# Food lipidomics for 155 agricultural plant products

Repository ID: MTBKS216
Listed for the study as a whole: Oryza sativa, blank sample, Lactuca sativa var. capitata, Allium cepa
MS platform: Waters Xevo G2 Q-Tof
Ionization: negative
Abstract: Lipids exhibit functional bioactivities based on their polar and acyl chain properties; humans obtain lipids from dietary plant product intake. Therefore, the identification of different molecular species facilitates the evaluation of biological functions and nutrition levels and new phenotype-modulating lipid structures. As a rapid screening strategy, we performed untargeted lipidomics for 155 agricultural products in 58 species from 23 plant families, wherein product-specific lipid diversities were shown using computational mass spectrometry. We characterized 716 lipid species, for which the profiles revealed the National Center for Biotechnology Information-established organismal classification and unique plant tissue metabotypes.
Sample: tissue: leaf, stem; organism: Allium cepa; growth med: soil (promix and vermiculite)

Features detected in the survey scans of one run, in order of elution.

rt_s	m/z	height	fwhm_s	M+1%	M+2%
163	1047.503	3.1e2	1	-	-
163	967.547	3.1e2	3	-	-
163	803.491	3.0e2	1	-	-
163	988.556	2.8e2	2	-	-
163	840.460	2.6e2	2	-	-
163	851.504	2.3e2	3	-	-
163	999.565	2.3e2	2	-	-
163	645.424	6.3e2	5	-	-
163	995.545	4.6e2	3	-	-
163	840.486	4.2e2	2	-	-
164	989.538	2.1e2	3	-	-
164	160.840	2.4e2	2	-	-
164	863.505	2.3e2	2	-	-
164	963.492	2.2e2	2	-	-
164	225.799	3.0e2	2	-	-
164	841.470	2.1e2	2	-	-
165	1013.560	4.7e2	6	-	-
165	830.486	3.1e2	2	-	-
165	672.459	2.8e2	2	-	-
165	557.110	2.2e2	4	-	-
166	831.485	6.7e2	3	50	-
166	322.705	3.1e2	5	-	-
166	223.833	2.1e2	3	-	-
167	860.408	7.0e2	4	-	-
167	858.454	6.7e2	4	-	-
167	755.449	3.5e2	5	-	-
167	798.495	3.2e2	3	-	-
167	1521.974	3.0e2	2	-	-
168	261.889	3.5e2	6	-	-
168	697.490	2.3e2	3	-	-
169	833.497	2.4e2	2	-	-
169	221.843	7.7e2	6	-	-
169	130.041	4.9e2	1	-	-
169	159.975	2.1e2	4	-	-
169	669.459	5.4e2	10	-	-
170	671.467	7.5e2	3	48	-
170	199.808	4.2e2	2	-	-
170	691.440	3.2e2	2	-	-
170	263.889	2.1e2	2	-	-
171	786.495	5.2e2	1	-	-
171	324.715	2.1e2	3	-	-
171	142.882	2.2e2	7	-	-
171	691.426	3.9e2	2	-	-
172	774.496	6.8e2	3	-	-
172	997.574	3.5e2	1	-	-
172	833.514	2.4e2	4	-	-
172	759.481	5.5e2	4	-	-
172	384.160	4.9e2	2	-	-
172	134.038	3.2e2	2	-	-
172	355.155	6.8e2	2	-	-
172	257.817	4.5e2	3	-	-
172	255.824	6.2e2	2	-	-
172	123.055	3.8e2	1	-	-
172	101.937	3.7e2	2	-	-
172	142.880	3.3e2	2	-	-
172	999.601	2.0e2	2	-	-
173	356.166	4.6e2	2	-	-
173	670.459	4.2e2	2	-	-
173	787.493	3.4e2	6	-	-
173	356.162	4.0e2	2	-	-
173	769.413	3.5e2	1	-	-
173	403.161	2.0e2	2	-	-
173	144.921	2.0e2	3	-	-
174	856.533	3.3e2	5	-	-
174	691.433	3.0e2	2	-	-
174	728.456	4.4e2	2	-	-
174	144.881	3.4e2	5	-	-
174	672.472	3.1e2	4	-	-
174	693.453	2.9e2	4	-	-
174	605.411	2.5e2	2	-	-
174	831.490	2.3e2	3	-	-
174	850.557	3.2e2	2	-	-
175	851.532	6.8e2	1	-	-
175	841.488	5.9e2	2	-	-
175	259.817	2.4e2	2	-	-
175	106.040	2.1e2	4	-	-
175	669.452	3.4e2	1	-	-
175	827.503	6.3e2	2	-	-
175	760.244	2.1e2	2	-	-
176	849.520	6.1e2	2	-	-
176	997.576	5.8e2	4	-	-
176	854.516	2.8e2	5	-	-
176	805.511	5.6e2	5	-	-
176	195.810	5.2e2	3	-	-
176	838.529	3.3e2	4	-	-
176	868.514	2.3e2	3	-	-
176	261.893	4.1e2	2	-	-
176	848.510	3.8e2	2	-	-
176	1596.842	2.7e2	3	153	-
176	776.494	2.3e2	2	-	-
177	841.482	5.7e2	2	45	99
177	874.545	2.1e2	3	-	-
177	760.488	2.7e2	4	-	-
177	255.819	3.5e2	2	-	-
177	788.500	6.7e2	4	-	-
177	828.489	5.5e2	3	-	-
177	879.395	2.5e2	2	-	-
177	182.838	2.4e2	2	-	-
178	853.522	8.2e2	4	-	-
178	774.482	7.4e2	2	-	-
